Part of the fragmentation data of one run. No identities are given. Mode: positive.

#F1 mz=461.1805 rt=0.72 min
TOP [>70%]: 136.0613
MID [10-30%]: 210.0777,252.1080
LOW [<10%]: 137.0627,253.1092

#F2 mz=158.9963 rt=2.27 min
TOP [>70%]: 98.9752
HIGH [30-70%]: 77.0408,94.0713,117.0614
MID [10-30%]: 73.9389,90.0484,93.0573,118.0634,119.0708,120.0623,128.0485,132.0824,150.9827

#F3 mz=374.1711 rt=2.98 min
TOP [>70%]: 215.0804
MID [10-30%]: 203.0813,210.0775,216.0830,243.0759
LOW [<10%]: 116.0713,159.0915,182.0851,187.0868,200.0570,211.0843,229.1549,231.0752,263.1374

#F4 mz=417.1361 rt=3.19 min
TOP [>70%]: 211.0855
HIGH [30-70%]: 207.0540,212.0932
MID [10-30%]: 98.0613,417.1368
LOW [<10%]: 70.0662,124.0776,194.0467,197.0690,206.0484,208.0574,209.0723,210.0770,213.0980

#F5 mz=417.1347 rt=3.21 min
TOP [>70%]: 211.0858
HIGH [30-70%]: 207.0549,212.0935,417.1347
MID [10-30%]: 98.0607,206.0466
LOW [<10%]: 124.0738,182.0814,194.0494,197.0696,208.0587,210.0793,213.0955,294.1244

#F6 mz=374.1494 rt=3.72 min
TOP [>70%]: 209.0701
HIGH [30-70%]: 210.0761
MID [10-30%]: 211.0858,372.1340
LOW [<10%]: 70.0666,97.9943,120.0467,181.0757,197.0729,212.0860,238.0921,255.0651,273.1176,274.9803

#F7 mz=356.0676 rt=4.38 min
TOP [>70%]: 207.0540,219.0230
HIGH [30-70%]: 237.0337
MID [10-30%]: 98.9748,179.0566,181.0754,210.0772,225.0636,244.0397,253.0414,255.0455,255.0887,256.9616,274.9763

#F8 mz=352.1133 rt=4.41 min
TOP [>70%]: 352.1134
MID [10-30%]: 334.1056
LOW [<10%]: 175.1436,197.0250,210.0761,224.1981,225.0625,226.0641,253.0482,255.0874,271.0627,273.1000,324.0836,335.1064

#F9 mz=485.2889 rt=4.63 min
TOP [>70%]: 412.2842
HIGH [30-70%]: 337.2518,413.2871
MID [10-30%]: 209.1314,227.1419,319.2419,338.2568
LOW [<10%]: 158.0802,199.1457,213.1627,227.1775,430.2960,468.2422,470.2875

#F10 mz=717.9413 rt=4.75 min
TOP [>70%]: 504.2625
HIGH [30-70%]: 412.2844,430.2943
MID [10-30%]: 337.2532,413.2901,505.2668
LOW [<10%]: 319.2439,338.2532,414.2920,431.2978,448.3053,485.7899,488.2915,522.2758

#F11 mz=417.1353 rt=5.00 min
TOP [>70%]: 211.0858
HIGH [30-70%]: 207.0542,212.0922
MID [10-30%]: 98.0600,194.0479,206.0467,417.1361
LOW [<10%]: 197.0719,209.0523,210.0778,213.0971,223.0817,225.0736,236.0983

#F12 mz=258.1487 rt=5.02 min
TOP [>70%]: 198.0911,258.1496
HIGH [30-70%]: 98.9756,175.0620,184.0755
MID [10-30%]: 158.0590,159.0678,172.0739,183.0687,185.0824,188.0710,201.0757,209.0714,212.1063

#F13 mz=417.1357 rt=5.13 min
TOP [>70%]: 211.0858
MID [10-30%]: 98.0604,206.0470,207.0551,212.0922,417.1358
LOW [<10%]: 194.0476,197.0707,210.0775,213.0964,223.0852,236.0985,295.1310,403.1171

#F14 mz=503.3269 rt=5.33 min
TOP [>70%]: 244.1683,260.1633
MID [10-30%]: 242.1535,245.1723,261.1668
LOW [<10%]: 243.1580,246.1776,262.1709

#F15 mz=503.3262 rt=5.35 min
TOP [>70%]: 244.1682,260.1635
MID [10-30%]: 242.1533,245.1718,261.1669

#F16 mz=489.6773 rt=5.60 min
TOP [>70%]: 333.1117
HIGH [30-70%]: 268.0966,319.0962,328.1014,342.1170
MID [10-30%]: 305.0816,314.0869,334.1167,489.6795
LOW [<10%]: 280.0632,298.0727,320.1011,329.1043,343.1213

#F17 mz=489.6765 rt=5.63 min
TOP [>70%]: 333.1111
HIGH [30-70%]: 319.0954,342.1161
MID [10-30%]: 268.0958,314.0844,328.1013,334.1145,489.6764
LOW [<10%]: 269.0982,298.0745,305.0794,320.0991,343.1202,370.0966

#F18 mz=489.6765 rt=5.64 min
TOP [>70%]: 333.1105
HIGH [30-70%]: 319.0954,328.1007,342.1154
MID [10-30%]: 268.0953,305.0798,314.0851,334.1131,489.6772
LOW [<10%]: 269.0993,280.0632,320.0992,343.1189,370.0942

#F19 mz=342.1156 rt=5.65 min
TOP [>70%]: 268.0955
MID [10-30%]: 212.1078,269.0973
LOW [<10%]: 184.1086,240.1009,252.0596,262.1715,296.0421,313.1288,314.0470,314.0831,326.0402,327.0494,340.3546

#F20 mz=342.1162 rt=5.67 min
TOP [>70%]: 268.0958
MID [10-30%]: 269.0985
LOW [<10%]: 126.9830,186.2195,212.1074,213.1106,240.1004,280.0691,286.1089,299.1129,326.0446,330.0284,340.1307,340.3595

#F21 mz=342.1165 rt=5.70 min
TOP [>70%]: 268.0966
MID [10-30%]: 184.1114,186.2200,212.1037,269.1038,340.3565
LOW [<10%]: 73.0644,99.0113,240.2315,241.0976,271.1232,298.1096,299.1142,342.1184

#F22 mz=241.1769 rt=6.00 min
TOP [>70%]: 98.9760
MID [10-30%]: 116.9857
LOW [<10%]: 99.9851,111.0058,128.9621,140.0020,146.9462,150.0520,156.8871,158.9983,160.9906,165.0660,182.0867,195.0900

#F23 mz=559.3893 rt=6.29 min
TOP [>70%]: 270.1843,272.2003,288.1953
MID [10-30%]: 271.1878,273.2041,289.1992
LOW [<10%]: 290.2018,292.1685

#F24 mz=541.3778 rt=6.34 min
TOP [>70%]: 270.1845,272.1998
MID [10-30%]: 271.1878,273.2035

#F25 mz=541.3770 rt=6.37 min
TOP [>70%]: 270.1839
HIGH [30-70%]: 272.1996
MID [10-30%]: 271.1868
LOW [<10%]: 273.2025

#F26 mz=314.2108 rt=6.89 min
TOP [>70%]: 314.2107
MID [10-30%]: 159.0655,172.0760,174.0532,175.0611,184.0751,198.0910
LOW [<10%]: 146.0602,158.0590,185.0822,186.0553,188.0703,212.1060,240.1384

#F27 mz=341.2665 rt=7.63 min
TOP [>70%]: 341.2645
MID [10-30%]: 211.0860,335.1426
LOW [<10%]: 95.0741,154.9996,155.1465,165.1285,168.9129,181.0796,183.0831,206.0337,210.0779,240.2234,271.0867

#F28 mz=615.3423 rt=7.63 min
TOP [>70%]: 615.3448
HIGH [30-70%]: 345.1587
LOW [<10%]: 125.0958,273.1072,275.2137,276.2541,293.9667,305.1046,346.1631,369.2063,381.1504,411.2348,426.2251,427.2331

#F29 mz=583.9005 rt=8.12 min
TOP [>70%]: 583.8967
MID [10-30%]: 133.0853,210.0818
LOW [<10%]: 149.1318,155.1160,167.0097,286.9112,302.1649,347.1740,347.2557,353.1596,412.2928,441.3432,543.9087

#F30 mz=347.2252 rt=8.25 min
TOP [>70%]: 89.0067
HIGH [30-70%]: 73.0302,105.0017,143.0158
MID [10-30%]: 115.0234,133.0321
LOW [<10%]: 91.0092,119.0146,128.0590,159.1152,161.0281,164.0783,175.0193,210.0822

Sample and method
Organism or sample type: Pseudomonas aeruginosa
Instrument: impact
This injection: strain: PAO1; setting: static 24-well plate, 37 C; porcine gastric mucin % w/v: 0.5; time: 72 h; medium: SCFM3 artificial sputum medium
Title: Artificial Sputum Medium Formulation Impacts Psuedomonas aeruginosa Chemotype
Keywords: artificial sputum medium, ASM, Biofilm
MassIVE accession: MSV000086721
